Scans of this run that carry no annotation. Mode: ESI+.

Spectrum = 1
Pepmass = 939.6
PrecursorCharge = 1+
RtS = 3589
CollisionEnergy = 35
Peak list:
m/z:893.7 int:100
m/z:894.7 int:53
m/z:835.8 int:13
m/z:892.8 int:12
m/z:777.6 int:6
$$$$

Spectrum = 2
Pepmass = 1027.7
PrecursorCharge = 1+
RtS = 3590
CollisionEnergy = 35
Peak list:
m/z:1027.8 int:100
m/z:970.0 int:36
m/z:777.7 int:23
m/z:951.9 int:21
m/z:853.7 int:21
m/z:893.6 int:20
m/z:737.8 int:14
m/z:679.7 int:13
m/z:835.7 int:13
m/z:621.3 int:12
m/z:505.5 int:11
m/z:911.7 int:11
m/z:795.7 int:10
m/z:953.0 int:9
m/z:738.7 int:9
m/z:970.9 int:9
m/z:854.8 int:9
m/z:563.7 int:9
m/z:836.7 int:9
m/z:796.6 int:6
m/z:680.6 int:6
m/z:735.6 int:6
$$$$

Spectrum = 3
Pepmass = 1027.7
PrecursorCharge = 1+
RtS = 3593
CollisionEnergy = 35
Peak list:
m/z:1027.7 int:100
m/z:969.9 int:24
m/z:970.8 int:20
m/z:737.0 int:16
m/z:505.6 int:15
m/z:679.6 int:14
m/z:795.7 int:14
m/z:853.6 int:11
m/z:738.6 int:11
m/z:951.8 int:10
m/z:680.6 int:10
m/z:851.8 int:9
m/z:447.5 int:9
m/z:854.8 int:9
m/z:909.8 int:8
m/z:619.5 int:8
m/z:719.5 int:8
m/z:737.7 int:8
m/z:563.6 int:8
m/z:777.7 int:7
m/z:562.6 int:7
m/z:621.2 int:7
$$$$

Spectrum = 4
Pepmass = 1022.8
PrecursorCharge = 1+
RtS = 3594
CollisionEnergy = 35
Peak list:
m/z:1004.9 int:100
m/z:787.5 int:41
m/z:959.1 int:39
m/z:798.0 int:34
m/z:505.3 int:33
m/z:793.3 int:31
m/z:811.5 int:30
m/z:464.9 int:25
m/z:835.2 int:20
m/z:809.6 int:19
m/z:775.6 int:17
m/z:640.2 int:16
m/z:865.2 int:16
m/z:699.6 int:15
m/z:962.6 int:14
m/z:949.9 int:13
m/z:657.3 int:12
m/z:509.4 int:12
m/z:771.8 int:11
m/z:577.7 int:10
m/z:445.4 int:10
m/z:965.7 int:10
$$$$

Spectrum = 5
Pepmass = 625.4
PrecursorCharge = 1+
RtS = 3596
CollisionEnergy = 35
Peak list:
m/z:513.4 int:100
m/z:375.3 int:97
m/z:553.4 int:74
m/z:287.2 int:47
m/z:199.1 int:42
m/z:215.1 int:37
m/z:419.4 int:36
m/z:347.4 int:34
m/z:391.3 int:33
m/z:554.4 int:30
m/z:607.1 int:26
m/z:449.4 int:25
m/z:331.4 int:25
m/z:484.5 int:24
m/z:288.1 int:20
m/z:367.1 int:17
m/z:376.3 int:17
m/z:271.2 int:16
m/z:243.0 int:15
m/z:465.3 int:14
m/z:608.6 int:14
m/z:406.6 int:14
$$$$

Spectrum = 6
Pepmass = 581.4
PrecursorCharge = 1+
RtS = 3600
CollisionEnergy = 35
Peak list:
m/z:469.4 int:100
m/z:331.3 int:80
m/z:509.3 int:74
m/z:563.5 int:49
m/z:347.1 int:38
m/z:243.1 int:31
m/z:349.4 int:25
m/z:271.3 int:21
m/z:199.0 int:21
m/z:375.5 int:20
m/z:301.4 int:17
m/z:304.3 int:17
m/z:411.0 int:16
m/z:170.9 int:15
m/z:363.2 int:15
m/z:273.3 int:14
m/z:480.3 int:14
m/z:314.9 int:14
m/z:244.2 int:13
m/z:258.9 int:13
m/z:200.1 int:12
m/z:510.3 int:12
$$$$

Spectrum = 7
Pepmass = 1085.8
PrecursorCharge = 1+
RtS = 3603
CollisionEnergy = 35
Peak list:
m/z:1085.8 int:100
m/z:1027.8 int:20
m/z:853.6 int:17
m/z:911.7 int:16
m/z:951.8 int:15
m/z:893.8 int:15
m/z:563.5 int:14
m/z:795.6 int:13
m/z:737.6 int:13
m/z:621.5 int:10
m/z:1009.7 int:9
m/z:1028.9 int:9
m/z:679.3 int:9
m/z:969.6 int:9
m/z:719.5 int:8
m/z:835.7 int:8
m/z:894.9 int:8
m/z:735.5 int:8
m/z:777.8 int:7
m/z:505.5 int:7
m/z:953.0 int:7
m/z:970.7 int:6
$$$$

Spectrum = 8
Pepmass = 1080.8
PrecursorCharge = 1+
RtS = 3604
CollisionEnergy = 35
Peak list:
m/z:1063.1 int:100
m/z:443.4 int:80
m/z:813.3 int:69
m/z:349.1 int:68
m/z:696.8 int:57
m/z:643.1 int:41
m/z:892.0 int:37
m/z:447.2 int:37
m/z:990.7 int:31
m/z:776.1 int:29
m/z:567.0 int:28
m/z:962.1 int:28
m/z:887.4 int:26
m/z:638.6 int:22
m/z:657.2 int:22
m/z:961.4 int:21
m/z:710.4 int:21
m/z:849.4 int:20
m/z:488.3 int:18
m/z:465.0 int:18
m/z:928.8 int:16
m/z:1008.9 int:15
$$$$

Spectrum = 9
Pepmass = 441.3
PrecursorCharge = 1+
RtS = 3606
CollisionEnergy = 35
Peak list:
m/z:315.1 int:100
m/z:423.4 int:30
m/z:399.5 int:16
m/z:198.9 int:15
m/z:424.0 int:15
m/z:409.2 int:13
m/z:405.4 int:9
m/z:422.1 int:8
m/z:189.1 int:7
m/z:367.3 int:7
m/z:412.9 int:5
$$$$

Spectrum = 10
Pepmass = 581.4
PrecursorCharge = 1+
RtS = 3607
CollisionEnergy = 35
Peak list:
m/z:331.1 int:100
m/z:469.5 int:47
m/z:563.1 int:47
m/z:553.6 int:37
m/z:243.2 int:34
m/z:400.3 int:30
m/z:545.4 int:29
m/z:411.1 int:28
m/z:564.0 int:27
m/z:467.7 int:20
m/z:259.6 int:19
m/z:214.8 int:16
m/z:510.3 int:16
m/z:376.0 int:15
m/z:227.3 int:15
m/z:581.0 int:15
m/z:315.4 int:13
m/z:501.2 int:13
m/z:207.4 int:11
m/z:433.2 int:11
m/z:214.0 int:10
m/z:449.4 int:10
$$$$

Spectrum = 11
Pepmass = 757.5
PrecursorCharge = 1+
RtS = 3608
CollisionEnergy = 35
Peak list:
m/z:739.5 int:100
m/z:331.0 int:74
m/z:645.4 int:59
m/z:507.5 int:57
m/z:523.3 int:53
m/z:686.5 int:53
m/z:668.9 int:48
m/z:740.2 int:47
m/z:696.6 int:45
m/z:508.5 int:44
m/z:646.6 int:42
m/z:375.2 int:41
m/z:738.9 int:40
m/z:502.9 int:40
m/z:729.8 int:38
m/z:736.8 int:37
m/z:610.2 int:34
m/z:622.2 int:32
m/z:582.3 int:31
m/z:479.5 int:29
m/z:694.4 int:27
m/z:227.3 int:25
$$$$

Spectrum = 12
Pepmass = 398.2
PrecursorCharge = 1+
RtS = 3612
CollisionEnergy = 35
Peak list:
m/z:379.1 int:100
m/z:380.3 int:60
m/z:383.1 int:57
m/z:355.2 int:27
m/z:370.4 int:21
m/z:362.4 int:20
m/z:260.4 int:18
m/z:338.2 int:16
m/z:384.0 int:13
m/z:351.2 int:13
m/z:339.3 int:12
m/z:382.2 int:12
m/z:327.1 int:12
m/z:369.3 int:11
m/z:211.1 int:11
m/z:153.1 int:11
m/z:187.3 int:11
m/z:272.1 int:10
m/z:303.3 int:9
m/z:115.3 int:9
m/z:299.4 int:9
m/z:310.1 int:8
$$$$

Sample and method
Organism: Homo sapiens
Mass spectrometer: Thermo LTQ XL
Study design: In-gel proteomic characterization of pooled exercise-induced sweat to deepen coverage of the sweat protein content. Pooled sweat was separated on two SDS-PAGE gels with different loading (peptide-based vs protein-based), and gel slices were analysed.
Treatment: exercise on treadmill
Method: gel loaded with 175ug_Peptide
Fraction: gel slice 12
Material: sweat
Title: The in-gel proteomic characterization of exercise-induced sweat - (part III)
